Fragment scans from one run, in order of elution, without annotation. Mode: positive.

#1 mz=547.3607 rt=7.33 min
59.055 = 258
87.051 = 715
108.091 = 430
115.080 = 427
117.096 = 929
131.076 = 481
157.127 = 560
175.137 = 999
184.076 = 720
234.182 = 306
236.079 = 492
299.150 = 288
313.205 = 368
317.159 = 317
375.204 = 478
389.257 = 403
433.240 = 815
491.282 = 451
511.339 = 344
518.349 = 510
518.850 = 412
545.345 = 590

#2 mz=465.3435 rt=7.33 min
95.091 = 214
149.101 = 164
150.103 = 136
151.081 = 346
161.137 = 133
165.059 = 204
165.096 = 376
189.132 = 140
294.319 = 999
295.320 = 248
312.335 = 137
314.223 = 155
317.250 = 150
381.279 = 325
413.346 = 150
427.364 = 164
448.331 = 100

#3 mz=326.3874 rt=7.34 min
81.076 = 31
95.091 = 52
184.210 = 104
186.226 = 999
187.229 = 115
306.280 = 30

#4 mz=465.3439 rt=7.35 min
119.089 = 89
123.121 = 106
135.125 = 156
136.081 = 96
149.102 = 235
151.078 = 146
155.013 = 83
161.135 = 96
165.058 = 87
165.096 = 579
166.099 = 152
189.132 = 151
191.112 = 86
215.183 = 154
294.319 = 999
295.322 = 170
312.330 = 276
313.213 = 103
381.280 = 127
427.356 = 102
448.323 = 109
463.281 = 124

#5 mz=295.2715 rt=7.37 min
79.062 = 251
81.077 = 218
95.090 = 512
107.091 = 233
109.069 = 345
109.105 = 274
121.108 = 337
133.110 = 254
211.173 = 254
225.189 = 999
239.202 = 540

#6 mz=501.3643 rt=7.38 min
87.051 = 21
107.090 = 13
122.031 = 12
467.311 = 38
467.811 = 22
498.361 = 19
499.332 = 71
499.377 = 227
501.357 = 999

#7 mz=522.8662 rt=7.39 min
87.052 = 235
117.058 = 469
117.097 = 484
175.136 = 423
184.077 = 423
233.178 = 259
331.179 = 405
341.309 = 999
354.307 = 268
389.222 = 423
447.258 = 642
496.330 = 634
505.300 = 615
521.304 = 265

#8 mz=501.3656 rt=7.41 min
99.085 = 18
108.090 = 16
337.274 = 13
467.310 = 23
467.814 = 26
498.366 = 26
499.336 = 52
499.377 = 146
501.359 = 999

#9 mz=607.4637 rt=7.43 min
131.075 = 56
165.095 = 732
166.099 = 84
205.128 = 17
293.214 = 40
337.238 = 296
338.243 = 60
605.373 = 95
605.869 = 55
607.455 = 999

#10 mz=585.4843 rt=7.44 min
81.076 = 65
95.091 = 126
109.106 = 68
121.106 = 79
123.121 = 92
131.076 = 140
135.122 = 78
147.121 = 83
151.116 = 70
161.136 = 71
165.095 = 130
165.132 = 82
217.199 = 73
235.208 = 110
253.220 = 81
261.225 = 230
279.235 = 999
280.240 = 236
297.246 = 305
547.356 = 111
583.359 = 238
583.861 = 108

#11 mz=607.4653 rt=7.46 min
83.093 = 21
117.093 = 44
131.075 = 90
141.021 = 28
151.152 = 23
165.095 = 999
166.097 = 100
175.135 = 34
177.131 = 29
179.111 = 21
293.211 = 49
306.078 = 23
337.238 = 598
338.242 = 129
569.863 = 31
605.372 = 72
605.870 = 87

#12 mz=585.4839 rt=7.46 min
109.105 = 111
117.096 = 101
121.106 = 84
123.123 = 63
131.074 = 158
133.106 = 80
149.138 = 80
165.132 = 64
175.139 = 62
217.199 = 70
235.209 = 78
253.221 = 100
261.225 = 211
279.235 = 999
280.239 = 192
297.245 = 208
298.250 = 68
547.349 = 70
547.852 = 67
567.459 = 105
583.357 = 381
583.860 = 199

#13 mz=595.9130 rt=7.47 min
87.050 = 209
103.043 = 241
103.081 = 136
115.081 = 140
117.096 = 999
119.082 = 143
123.050 = 374
131.074 = 743
132.078 = 140
147.049 = 295
151.081 = 384
175.137 = 689
233.178 = 378
294.121 = 140
313.200 = 129
403.361 = 884
462.268 = 310
562.371 = 733
562.873 = 447
569.386 = 221
593.357 = 151
594.282 = 159

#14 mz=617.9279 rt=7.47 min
87.050 = 171
99.085 = 258
103.044 = 370
103.081 = 360
108.092 = 308
115.080 = 232
117.096 = 815
118.099 = 191
131.073 = 527
157.125 = 370
175.138 = 999
233.180 = 458
331.209 = 184
429.286 = 217
540.003 = 301
579.328 = 209
584.380 = 462
584.883 = 216
591.390 = 390
591.895 = 183
615.385 = 260
616.401 = 229

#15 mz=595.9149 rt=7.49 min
87.049 = 219
99.086 = 161
117.096 = 999
123.049 = 239
131.076 = 332
151.080 = 239
175.139 = 794
233.177 = 225
255.162 = 123
331.213 = 134
361.185 = 219
389.251 = 153
403.359 = 305
419.227 = 217
457.332 = 270
462.266 = 178
477.271 = 175
487.319 = 124
535.308 = 189
562.366 = 198
569.379 = 312
593.348 = 155

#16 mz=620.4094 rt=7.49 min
87.050 = 438
99.086 = 336
103.043 = 533
108.090 = 349
115.080 = 261
117.096 = 999
131.075 = 526
157.108 = 361
157.125 = 266
165.094 = 678
175.136 = 946
186.128 = 258
233.178 = 298
289.127 = 286
313.198 = 386
405.208 = 389
463.259 = 389
540.005 = 738
558.019 = 315
579.336 = 459
591.393 = 284
591.901 = 300

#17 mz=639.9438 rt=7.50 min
87.048 = 222
99.087 = 184
103.044 = 428
117.095 = 999
157.111 = 158
165.095 = 637
175.138 = 881
233.178 = 465
235.118 = 155
255.158 = 168
313.200 = 172
333.151 = 244
389.248 = 158
391.193 = 238
449.237 = 318
565.317 = 238
613.407 = 180
623.366 = 268
635.930 = 148
636.418 = 601
636.921 = 315
637.424 = 153

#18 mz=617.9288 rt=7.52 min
87.050 = 400
99.085 = 223
103.044 = 470
115.082 = 252
117.096 = 999
157.107 = 268
157.126 = 427
163.100 = 218
165.096 = 279
175.137 = 675
233.178 = 330
321.246 = 226
347.166 = 203
389.254 = 249
463.252 = 428
521.292 = 203
540.010 = 200
591.390 = 205
591.888 = 183
614.408 = 224
615.414 = 192
616.336 = 287

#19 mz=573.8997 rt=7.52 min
87.049 = 360
99.085 = 408
101.066 = 133
103.044 = 483
108.092 = 259
115.080 = 358
117.095 = 999
157.125 = 454
161.086 = 221
175.137 = 541
214.087 = 124
233.177 = 290
276.069 = 356
291.219 = 166
313.202 = 223
371.247 = 181
375.203 = 226
389.251 = 157
433.240 = 282
491.284 = 217
547.378 = 164
549.326 = 285

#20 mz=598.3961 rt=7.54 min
99.084 = 202
103.044 = 332
117.095 = 815
131.076 = 226
175.136 = 574
205.113 = 193
311.225 = 496
331.212 = 272
361.184 = 457
371.245 = 237
403.358 = 224
419.225 = 446
462.267 = 208
477.265 = 437
535.308 = 424
569.379 = 268
570.383 = 199
593.351 = 365
595.293 = 315
595.454 = 999
596.330 = 416
596.453 = 484

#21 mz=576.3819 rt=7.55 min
87.048 = 399
99.085 = 328
103.044 = 366
108.092 = 262
117.095 = 710
137.111 = 292
157.126 = 527
161.083 = 368
175.136 = 522
214.085 = 287
233.180 = 435
253.215 = 349
276.068 = 999
313.197 = 387
331.214 = 260
375.202 = 706
433.241 = 771
491.283 = 703
492.283 = 265
547.364 = 392
547.864 = 267
549.326 = 602

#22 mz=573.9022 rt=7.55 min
87.050 = 287
99.085 = 468
103.044 = 812
108.091 = 270
115.081 = 350
117.095 = 754
157.127 = 402
161.083 = 241
175.138 = 714
214.084 = 269
233.181 = 287
253.220 = 204
276.069 = 999
294.116 = 227
331.214 = 285
375.204 = 528
389.253 = 201
433.244 = 496
491.279 = 434
547.358 = 309
549.327 = 367
550.334 = 207

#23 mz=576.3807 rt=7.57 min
87.049 = 382
99.085 = 370
103.044 = 326
108.092 = 456
117.095 = 797
157.128 = 328
161.082 = 247
175.137 = 999
233.184 = 312
255.163 = 291
276.070 = 855
313.198 = 333
331.210 = 324
375.199 = 813
389.254 = 328
433.239 = 622
434.247 = 226
435.249 = 240
491.281 = 494
505.340 = 298
547.872 = 398
549.332 = 566

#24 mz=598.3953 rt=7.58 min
103.043 = 216
115.082 = 147
117.096 = 369
131.077 = 423
157.106 = 194
233.179 = 180
255.157 = 147
311.221 = 280
323.069 = 185
419.228 = 158
419.352 = 532
420.357 = 176
421.367 = 147
462.268 = 209
477.266 = 245
535.312 = 209
569.379 = 203
570.384 = 169
593.352 = 251
595.451 = 999
596.334 = 271
596.459 = 421

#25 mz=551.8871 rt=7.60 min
81.039 = 454
115.081 = 351
117.058 = 512
117.096 = 912
131.076 = 565
157.127 = 503
175.139 = 999
233.179 = 516
255.159 = 322
389.219 = 458
447.268 = 471
505.297 = 553
525.352 = 710
525.846 = 574

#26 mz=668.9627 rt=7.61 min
87.047 = 70
103.081 = 188
117.096 = 252
118.102 = 83
131.075 = 999
132.079 = 78
175.136 = 280
189.115 = 76
193.119 = 81
233.177 = 100
385.223 = 89
635.416 = 402
635.924 = 255
636.427 = 146
665.478 = 243
666.485 = 102

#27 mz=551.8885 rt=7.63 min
87.050 = 384
117.061 = 752
117.095 = 999
133.091 = 384
157.127 = 680
175.135 = 836
331.175 = 399
371.243 = 289
389.217 = 578
447.259 = 646
505.298 = 384
525.361 = 547
525.863 = 779
545.386 = 353

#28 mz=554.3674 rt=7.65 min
117.061 = 469
117.097 = 999
131.073 = 303
175.136 = 434
233.179 = 313
273.131 = 262
331.174 = 476
331.212 = 249
389.216 = 558
447.261 = 619
447.298 = 268
505.294 = 511
505.333 = 268
525.355 = 686
525.860 = 571

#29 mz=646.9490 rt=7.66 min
99.085 = 183
103.044 = 128
103.080 = 118
115.080 = 131
117.094 = 384
131.075 = 999
133.094 = 123
149.139 = 174
157.124 = 138
175.138 = 530
201.170 = 122
233.175 = 240
279.235 = 270
291.224 = 130
389.249 = 113
521.308 = 167
613.401 = 363
613.912 = 272
621.419 = 157
643.436 = 113
644.443 = 111
645.438 = 179

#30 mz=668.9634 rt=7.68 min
81.035 = 98
87.049 = 177
99.085 = 178
103.044 = 235
108.095 = 125
117.096 = 746
131.073 = 265
133.092 = 144
157.123 = 158
175.137 = 999
233.177 = 360
313.204 = 130
371.248 = 142
389.258 = 187
391.198 = 199
507.277 = 120
565.316 = 126
623.361 = 102
635.417 = 180
642.422 = 137
665.446 = 386
665.951 = 140

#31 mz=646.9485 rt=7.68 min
87.049 = 142
99.086 = 144
103.044 = 187
108.090 = 160
115.080 = 140
117.096 = 999
131.074 = 193
157.106 = 119
157.127 = 271
175.136 = 632
176.140 = 128
233.177 = 359
279.233 = 122
291.223 = 144
331.212 = 112
335.257 = 376
405.212 = 131
521.304 = 174
613.403 = 139
613.906 = 158
643.440 = 164
645.424 = 203

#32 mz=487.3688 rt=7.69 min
120.084 = 624
187.041 = 999
321.276 = 337
485.287 = 401
485.323 = 666

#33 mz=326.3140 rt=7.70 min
62.068 = 136
67.061 = 147
69.076 = 215
79.060 = 68
81.076 = 256
83.092 = 171
93.075 = 262
95.092 = 349
97.105 = 136
107.091 = 167
109.106 = 205
121.106 = 260
123.119 = 74
135.121 = 324
147.123 = 61
149.136 = 121
186.224 = 139
247.245 = 127
265.260 = 71
308.298 = 999
309.283 = 657
310.284 = 85

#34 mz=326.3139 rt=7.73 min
62.067 = 164
67.061 = 63
69.076 = 103
79.061 = 114
81.076 = 238
83.091 = 284
93.075 = 208
95.091 = 294
97.070 = 83
97.107 = 251
107.090 = 218
109.106 = 318
121.105 = 295
122.109 = 61
123.122 = 79
135.121 = 362
149.137 = 126
163.155 = 80
186.225 = 149
247.247 = 73
308.297 = 999
309.282 = 626

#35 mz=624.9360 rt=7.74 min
87.050 = 82
103.044 = 136
108.090 = 95
115.081 = 60
117.096 = 319
157.110 = 60
157.126 = 91
175.137 = 168
205.112 = 91
233.179 = 108
361.186 = 110
371.243 = 61
419.230 = 85
477.269 = 104
535.309 = 108
540.012 = 147
593.349 = 103
594.357 = 65
621.474 = 74
622.031 = 999
622.472 = 68
623.031 = 182

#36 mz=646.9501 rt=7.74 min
87.049 = 274
99.085 = 272
103.045 = 352
108.092 = 157
115.080 = 223
117.096 = 999
118.098 = 166
131.074 = 205
157.127 = 339
165.098 = 181
175.136 = 640
186.130 = 189
233.179 = 196
313.196 = 148
347.164 = 182
405.208 = 241
463.254 = 241
471.383 = 606
521.297 = 233
579.337 = 218
637.380 = 272
643.425 = 202

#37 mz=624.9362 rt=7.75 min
87.049 = 89
99.086 = 84
103.045 = 174
108.090 = 92
115.080 = 78
117.096 = 319
147.069 = 95
157.109 = 77
157.126 = 104
175.138 = 309
186.127 = 69
205.110 = 76
233.180 = 100
389.253 = 71
419.226 = 114
447.293 = 76
477.268 = 107
535.309 = 162
540.002 = 76
593.355 = 95
622.030 = 999
623.036 = 168

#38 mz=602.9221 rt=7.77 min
87.049 = 240
99.086 = 159
103.044 = 311
108.092 = 258
115.081 = 202
117.096 = 849
137.109 = 186
157.108 = 181
157.124 = 190
165.095 = 999
175.138 = 481
176.140 = 105
186.128 = 122
233.180 = 211
313.203 = 112
375.206 = 226
431.390 = 119
433.248 = 188
491.288 = 131
549.324 = 213
576.392 = 193
576.889 = 172

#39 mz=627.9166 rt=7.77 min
87.050 = 196
99.086 = 223
103.044 = 231
117.095 = 999
157.109 = 356
175.137 = 594
186.129 = 166
205.112 = 231
233.177 = 364
255.165 = 192
313.204 = 391
331.213 = 253
361.185 = 327
371.243 = 197
389.254 = 238
419.231 = 372
477.269 = 210
535.314 = 269
593.352 = 376
594.356 = 155
598.403 = 483
598.906 = 180

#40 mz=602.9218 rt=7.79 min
87.048 = 175
99.086 = 210
103.044 = 600
108.091 = 186
115.079 = 211
117.095 = 813
157.107 = 268
157.126 = 228
161.087 = 125
165.094 = 999
175.138 = 646
233.181 = 280
313.198 = 163
331.215 = 136
375.203 = 293
389.252 = 283
433.242 = 292
491.282 = 354
549.323 = 295
550.323 = 119
576.382 = 338
576.896 = 153

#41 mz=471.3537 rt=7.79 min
151.077 = 39
152.082 = 33
159.121 = 35
321.280 = 418
322.281 = 94
469.322 = 55
471.347 = 999

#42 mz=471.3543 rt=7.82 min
109.101 = 57
321.279 = 286
322.280 = 51
471.347 = 999

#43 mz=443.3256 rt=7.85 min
81.076 = 26
93.074 = 30
95.091 = 50
107.091 = 33
109.106 = 59
121.106 = 56
123.085 = 28
123.120 = 31
147.122 = 28
149.101 = 358
149.138 = 30
151.080 = 999
152.084 = 84
161.135 = 33
163.155 = 26
165.096 = 47
177.094 = 53
189.131 = 36
191.111 = 308
192.112 = 40
205.127 = 178
206.133 = 29

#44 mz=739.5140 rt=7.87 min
86.102 = 648
108.092 = 63
116.075 = 460
117.095 = 154
120.086 = 528
121.089 = 66
175.138 = 105
233.170 = 254
261.163 = 199
263.142 = 999
264.146 = 156
336.292 = 65
346.277 = 140
364.287 = 219
459.362 = 871
460.364 = 307
461.366 = 55
477.369 = 132
478.373 = 75
624.440 = 92
737.487 = 531
737.989 = 388

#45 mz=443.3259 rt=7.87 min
93.073 = 23
95.091 = 57
105.077 = 36
109.106 = 74
123.122 = 30
135.120 = 34
147.120 = 30
149.101 = 192
149.137 = 33
151.080 = 999
152.082 = 93
159.123 = 31
161.139 = 29
165.096 = 80
177.096 = 105
189.133 = 24
190.091 = 24
191.111 = 286
192.116 = 40
205.128 = 230
206.129 = 52
237.185 = 23

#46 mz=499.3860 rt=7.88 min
87.049 = 235
98.990 = 322
155.015 = 999
497.360 = 924

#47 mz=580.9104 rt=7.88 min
115.079 = 388
117.059 = 448
117.096 = 999
140.078 = 277
175.103 = 249
175.138 = 317
233.139 = 199
331.175 = 211
331.213 = 191
371.241 = 267
389.220 = 692
447.262 = 521
487.320 = 219
505.303 = 403
554.370 = 367
554.879 = 559
555.376 = 199
563.371 = 269
577.390 = 242

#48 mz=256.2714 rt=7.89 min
88.081 = 113
102.097 = 158
116.110 = 30
158.158 = 27
256.268 = 999

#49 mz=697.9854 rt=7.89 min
87.049 = 260
99.085 = 107
101.101 = 92
103.045 = 331
108.090 = 295
115.080 = 170
117.096 = 704
157.110 = 168
157.126 = 211
158.080 = 138
175.138 = 999
176.143 = 125
186.130 = 125
233.174 = 257
235.120 = 128
391.200 = 164
507.277 = 144
565.317 = 207
623.364 = 117
671.943 = 101
694.460 = 195
694.964 = 181

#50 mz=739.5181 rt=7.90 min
86.102 = 204
87.051 = 64
99.087 = 54
108.092 = 50
115.080 = 68
116.075 = 137
117.096 = 174
120.086 = 143
133.089 = 43
157.125 = 35
175.139 = 130
233.174 = 117
261.165 = 58
263.143 = 267
264.148 = 51
346.271 = 36
364.288 = 76
459.362 = 295
460.366 = 114
477.369 = 71
737.488 = 999
737.988 = 842

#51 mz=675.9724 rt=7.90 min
87.049 = 308
99.084 = 140
103.043 = 256
108.093 = 139
117.096 = 999
131.075 = 343
137.111 = 222
157.126 = 144
175.137 = 841
176.140 = 139
186.128 = 141
215.140 = 142
233.178 = 436
291.223 = 140
313.199 = 194
347.169 = 198
389.258 = 172
405.210 = 135
463.253 = 137
579.342 = 200
637.368 = 144
673.457 = 166

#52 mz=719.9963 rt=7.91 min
87.051 = 234
89.065 = 184
99.086 = 343
103.045 = 290
115.081 = 290
117.096 = 999
133.092 = 234
157.108 = 179
157.126 = 247
175.137 = 679
233.177 = 556
235.120 = 203
306.284 = 237
313.201 = 211
319.140 = 235
389.257 = 224
435.229 = 188
693.954 = 197
715.977 = 206
716.475 = 660
716.980 = 390
717.481 = 202

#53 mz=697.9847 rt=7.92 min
87.049 = 268
99.085 = 320
103.044 = 346
108.092 = 194
115.080 = 317
117.096 = 999
133.091 = 143
157.105 = 145
157.129 = 277
175.137 = 773
207.127 = 180
233.176 = 270
313.204 = 218
333.155 = 148
389.251 = 161
449.241 = 269
623.360 = 263
671.447 = 144
681.403 = 360
682.412 = 142
694.462 = 244
694.969 = 148

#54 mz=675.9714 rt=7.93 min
87.051 = 307
99.086 = 251
103.045 = 416
108.091 = 162
115.080 = 268
117.096 = 999
131.073 = 173
133.092 = 157
137.113 = 219
157.126 = 506
175.137 = 980
186.127 = 231
233.178 = 435
291.219 = 199
313.198 = 182
331.210 = 160
405.213 = 277
463.253 = 215
521.297 = 259
579.329 = 173
637.381 = 399
672.449 = 155

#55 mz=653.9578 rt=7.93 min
87.050 = 264
99.086 = 198
103.042 = 155
108.091 = 221
115.080 = 190
117.096 = 999
131.076 = 147
137.111 = 121
147.071 = 134
157.109 = 171
157.127 = 241
175.137 = 857
186.127 = 110
233.179 = 244
291.220 = 110
389.251 = 142
419.229 = 184
447.291 = 114
477.271 = 232
535.307 = 112
593.351 = 125
651.400 = 162

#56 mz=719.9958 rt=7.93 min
89.065 = 126
99.086 = 237
103.043 = 183
108.091 = 116
115.080 = 131
117.095 = 370
131.076 = 143
133.090 = 202
157.109 = 131
157.128 = 234
175.137 = 536
233.176 = 305
306.280 = 203
308.298 = 134
377.184 = 136
389.256 = 146
551.305 = 192
609.342 = 159
667.393 = 126
715.971 = 208
716.480 = 999
716.983 = 524

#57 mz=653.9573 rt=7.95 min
87.048 = 236
99.085 = 245
103.045 = 378
108.091 = 204
117.096 = 999
147.070 = 152
157.127 = 171
175.137 = 688
186.128 = 174
205.112 = 184
233.179 = 400
313.201 = 190
331.217 = 143
361.187 = 192
389.249 = 210
419.224 = 196
447.302 = 160
477.268 = 186
535.314 = 191
593.351 = 290
627.420 = 250
651.392 = 216

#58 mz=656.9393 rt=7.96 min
87.050 = 179
99.086 = 237
103.044 = 335
117.095 = 999
157.106 = 196
157.129 = 143
175.138 = 623
186.128 = 194
233.179 = 315
255.159 = 154
313.199 = 228
331.208 = 189
361.186 = 199
371.240 = 181
389.254 = 243
419.225 = 348
447.298 = 208
477.265 = 278
535.315 = 285
593.351 = 344
627.932 = 179
651.391 = 389

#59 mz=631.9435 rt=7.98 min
87.051 = 427
99.086 = 274
103.045 = 519
108.091 = 434
115.079 = 257
117.095 = 999
131.075 = 180
133.089 = 182
137.112 = 189
157.128 = 370
175.137 = 825
186.130 = 196
233.178 = 372
313.200 = 213
375.196 = 280
389.256 = 197
433.242 = 365
491.283 = 401
549.330 = 331
605.406 = 257
607.365 = 427
629.445 = 215

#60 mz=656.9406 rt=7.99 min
99.085 = 593
103.044 = 372
115.080 = 371
117.095 = 999
131.074 = 294
147.070 = 264
157.107 = 345
157.129 = 260
175.138 = 551
186.129 = 372
233.177 = 501
313.201 = 609
361.185 = 543
389.253 = 629
419.226 = 551
447.296 = 298
477.268 = 474
535.310 = 461
593.352 = 596
627.430 = 318
627.922 = 260
651.395 = 648

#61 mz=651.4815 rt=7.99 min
87.050 = 98
99.085 = 80
103.043 = 245
117.097 = 586
157.127 = 229
172.091 = 79
175.138 = 405
205.111 = 124
233.178 = 274
313.203 = 133
331.221 = 81
361.189 = 114
389.253 = 186
419.226 = 136
420.239 = 76
447.295 = 91
477.266 = 120
535.313 = 138
536.318 = 80
593.349 = 180
649.434 = 999
649.940 = 559

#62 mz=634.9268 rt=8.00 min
87.050 = 266
99.084 = 234
103.044 = 724
108.094 = 246
117.096 = 999
157.125 = 391
161.085 = 249
175.138 = 834
186.130 = 253
233.182 = 316
313.203 = 343
331.209 = 236
375.202 = 365
389.254 = 357
433.244 = 476
447.293 = 287
491.281 = 445
549.323 = 296
605.420 = 314
605.916 = 371
607.365 = 454
631.456 = 288

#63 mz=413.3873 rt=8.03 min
121.105 = 35
149.100 = 999
150.105 = 101
151.080 = 166
152.084 = 35
173.100 = 21
174.108 = 48
175.116 = 78
189.132 = 555
190.134 = 36
191.111 = 44
203.148 = 56
205.129 = 38

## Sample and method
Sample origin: Mus musculus
MS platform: impact
Study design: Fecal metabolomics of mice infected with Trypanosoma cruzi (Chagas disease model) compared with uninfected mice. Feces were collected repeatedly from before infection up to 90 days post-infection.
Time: day 10 post-infection
Infection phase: post
Treatment: Trypanosoma cruzi infection (CL+Luc)
Latitude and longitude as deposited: 32.84 N, 117.26 W
Method: LC-MS C18 positive ESI, maXis Impact
Material: feces
Extract: 50% methanol
Health: Chagas disease (infected)
Keywords: Chagas, fecal, Trypanosoma cruzi
